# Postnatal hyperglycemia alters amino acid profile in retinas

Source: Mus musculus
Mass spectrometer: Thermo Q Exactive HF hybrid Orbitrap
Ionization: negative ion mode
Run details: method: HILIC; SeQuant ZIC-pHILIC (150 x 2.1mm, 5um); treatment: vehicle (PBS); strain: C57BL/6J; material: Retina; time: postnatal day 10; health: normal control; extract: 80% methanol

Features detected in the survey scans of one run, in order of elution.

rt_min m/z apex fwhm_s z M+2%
0.65 146.054 5.3e4 119 - -
0.65 134.059 4.1e4 117 - -
0.65 107.015 3.2e4 5 - -
0.65 143.035 2.9e4 5 - -
0.65 93.018 2.7e4 5 - -
0.65 183.051 1.9e4 61 - -
0.65 165.041 1.7e4 44 - -
0.69 121.028 5.2e4 15 - -
0.71 154.946 2.8e4 130 - -
0.71 206.949 2.5e4 19 - -
0.85 82.029 1.2e5 45 - -
0.85 106.059 9.8e4 18 - -
0.85 239.104 4.8e4 175 - -
0.85 119.035 3.3e4 50 - -
0.87 228.931 1.5e5 129 - -
0.87 320.895 2.6e4 110 - -
0.96 107.055 3.9e4 31 - -
1.01 191.093 8.5e4 177 - -
1.01 173.046 6.0e4 54 - -
1.01 187.073 4.5e4 169 - -
1.01 174.041 1.8e4 39 - -
1.03 173.082 1.7e5 170 - -
1.03 190.072 1.7e5 176 - -
1.03 90.009 1.5e5 19 - -
1.03 202.073 1.2e5 169 - -
1.03 96.056 1.1e5 131 - -
1.03 108.055 8.5e4 119 1 -
1.03 214.073 7.0e4 49 1 -
1.03 135.030 5.4e4 73 - -
1.03 237.089 5.2e4 62 - -
1.03 201.089 5.1e4 155 - -
1.03 156.056 4.8e4 26 - -
1.03 176.057 4.2e4 61 - -
1.03 142.040 3.6e4 22 - -
1.03 143.035 3.3e4 15 - -
1.03 149.082 2.7e4 103 - -
1.03 226.073 2.4e4 19 - -
1.03 115.029 2.4e4 22 - -
1.03 181.072 2.1e4 54 - -
1.03 246.099 1.8e4 50 - -
1.03 212.057 1.8e4 24 - -
1.03 82.041 1.8e4 12 - -
1.03 199.081 1.8e4 30 - -
1.03 120.043 1.7e4 115 - -
1.05 95.979 5.9e4 192 - -
1.05 334.896 3.9e4 127 - -
1.07 204.912 3.9e4 130 - -
1.10 166.956 1.0e5 130 - -
1.12 199.073 5.6e4 57 - -
1.12 143.035 3.0e4 9 - -
1.12 147.030 2.9e4 7 - -
1.12 179.057 2.3e4 19 - -
1.12 218.068 1.9e4 117 - -
1.25 198.953 3.2e4 118 - -
1.28 106.059 8.9e4 18 - -
1.28 96.976 4.1e4 187 - -
1.28 147.030 1.9e4 8 - -
1.37 106.020 1.1e5 22 - -
1.37 121.028 4.3e4 7 - -
1.46 93.018 3.9e4 131 - -
1.46 207.088 2.9e4 60 - -
1.46 141.066 2.6e4 189 - -
1.46 232.924 1.8e4 72 - -
1.46 111.038 1.7e4 108 - -
1.48 194.939 2.6e4 126 - -
1.48 282.111 2.1e4 158 - -
1.51 122.966 1.1e5 125 - -
1.51 206.046 3.8e4 129 - -
1.55 68.013 1.5e5 135 - -
1.55 106.059 1.1e5 6 - -
1.55 125.071 2.9e4 53 - -
1.55 269.115 2.5e4 53 - -
1.55 145.982 2.5e4 49 - -
1.55 206.949 2.3e4 19 - -
1.55 219.088 2.3e4 19 - -
1.55 137.071 2.2e4 173 - -
1.55 84.044 2.2e4 173 - -
1.55 267.100 2.2e4 25 - -
1.55 160.087 2.0e4 35 - -
1.55 93.045 1.9e4 111 - -
1.55 228.100 1.8e4 32 - -
1.55 253.120 1.8e4 66 - -
1.58 203.093 6.4e4 171 - -
1.58 294.903 6.3e4 129 - -
1.58 151.061 6.2e4 177 - -
1.58 121.028 4.1e4 26 - -
1.58 119.035 3.6e4 57 - -
1.58 205.072 3.0e4 135 - -
1.58 240.100 2.9e4 47 - -
1.58 312.011 2.4e4 127 - -
1.58 232.083 2.2e4 47 - -
1.62 106.060 9.8e4 15 - -
1.69 185.082 6.9e4 103 - -
1.69 156.942 3.5e4 129 - -
1.69 199.062 2.4e4 53 - -
1.69 241.120 1.8e4 47 - -
1.76 107.055 3.7e4 27 - -
1.76 272.018 2.6e4 130 - -
1.78 168.077 2.4e4 173 - -
1.80 107.015 4.2e4 57 - -
1.80 95.060 2.4e4 170 - -
1.87 198.078 1.7e5 54 - -
1.87 107.024 1.4e5 173 - -
1.87 144.056 1.3e5 170 - -
1.87 82.029 1.3e5 31 - -
1.87 116.024 1.1e5 47 - -
1.87 161.046 1.1e5 103 - -
1.87 106.059 1.0e5 15 - -
1.87 161.082 1.0e5 171 1 -
1.87 135.066 1.0e5 54 - -
1.87 174.077 8.1e4 103 - -
1.87 212.093 6.5e4 119 - -
1.87 146.035 6.3e4 53 - -
1.87 166.061 5.6e4 54 - -
1.87 174.066 5.2e4 47 - -
1.87 155.035 4.8e4 20 - -
1.87 143.035 4.8e4 23 - -
1.87 169.051 4.6e4 47 - -
1.87 193.072 4.3e4 53 - -
1.87 147.030 4.1e4 28 - -
1.87 200.057 3.8e4 53 - -
1.87 123.066 3.8e4 68 - -
1.87 170.046 3.7e4 46 - -
1.87 241.084 3.6e4 46 - -
1.87 179.056 3.2e4 11 - -
1.87 257.115 3.1e4 67 - -
1.87 94.040 3.0e4 169 - -
1.87 191.057 2.9e4 87 - -
1.87 197.057 2.5e4 54 - -
1.87 172.051 2.3e4 12 - -
1.87 185.046 2.3e4 41 - -
1.87 173.057 2.3e4 21 - -
1.87 240.088 2.2e4 46 - -
1.87 176.093 2.1e4 62 - -
1.87 214.109 2.1e4 95 - -
1.87 188.082 2.0e4 44 - -
1.87 158.035 1.9e4 56 - -
1.87 213.077 1.8e4 54 - -
1.87 227.068 1.8e4 31 - -
1.87 181.051 1.8e4 47 - -
1.87 185.057 1.8e4 73 - -
1.87 234.099 1.7e4 53 - -
1.87 250.084 1.7e4 128 - -
1.87 249.089 1.7e4 60 - -
1.89 134.071 1.3e5 171 - -
1.89 162.077 1.0e5 118 - -
1.89 176.082 4.4e4 106 - -
1.89 226.084 2.8e4 46 - -
1.89 180.077 2.8e4 73 - -
1.96 106.021 6.9e4 9 - -
1.96 121.059 2.1e4 42 - -
1.98 69.008 4.5e4 89 - -
1.98 143.035 4.0e4 24 - -
1.98 217.084 3.5e4 103 - -
1.98 251.105 3.0e4 47 - -
1.98 245.115 2.1e4 19 - -
1.98 222.839 1.8e4 36 - -
1.98 174.086 1.8e4 70 - -
2.05 108.038 1.4e5 172 - -
2.07 106.020 1.0e5 18 - -
2.12 220.936 2.5e4 117 - -
2.12 258.921 2.1e4 117 - -
2.14 211.073 6.5e4 102 - -
2.14 184.967 6.1e4 30 - -
2.14 121.028 4.4e4 30 - -
2.14 74.990 3.4e4 185 - -
2.14 149.054 3.1e4 80 - -
2.14 206.949 2.9e4 7 - -
2.14 268.924 2.6e4 111 - -
2.14 124.000 2.5e4 11 - -
2.14 400.868 2.4e4 28 - -
2.14 160.070 2.4e4 68 - -
2.14 140.977 2.0e4 11 - -
2.14 176.065 1.8e4 72 - -
2.16 250.036 3.6e4 129 - -
2.16 298.913 3.4e4 117 - -
2.16 222.914 2.5e4 127 - -
2.16 134.972 2.2e4 129 - -
2.16 235.953 1.7e4 71 - -
2.18 276.931 2.0e4 52 - -
2.18 173.956 2.0e4 127 - -
2.23 84.019 1.0e5 117 - -
2.23 119.035 2.7e4 11 - -
2.23 92.032 2.5e4 67 - -
2.23 220.083 2.3e4 154 - -
2.23 79.029 2.2e4 53 - -
2.23 179.056 2.0e4 12 - -
2.23 94.963 1.7e4 119 - -
2.25 104.024 5.8e4 9 - -
2.27 170.996 2.8e4 135 - -
2.36 788.546 1.7e4 15 - -
2.38 747.518 7.7e4 20 - -
2.38 883.535 4.5e4 17 1 -
2.38 810.530 3.5e4 16 1 -
2.38 238.108 1.9e4 30 - -
2.41 416.761 7.7e4 17 2 -
2.41 766.541 6.6e4 25 1 -
2.41 857.520 5.8e4 17 1 -
2.41 878.499 5.6e4 16 1 -
2.41 226.109 1.8e4 79 - -
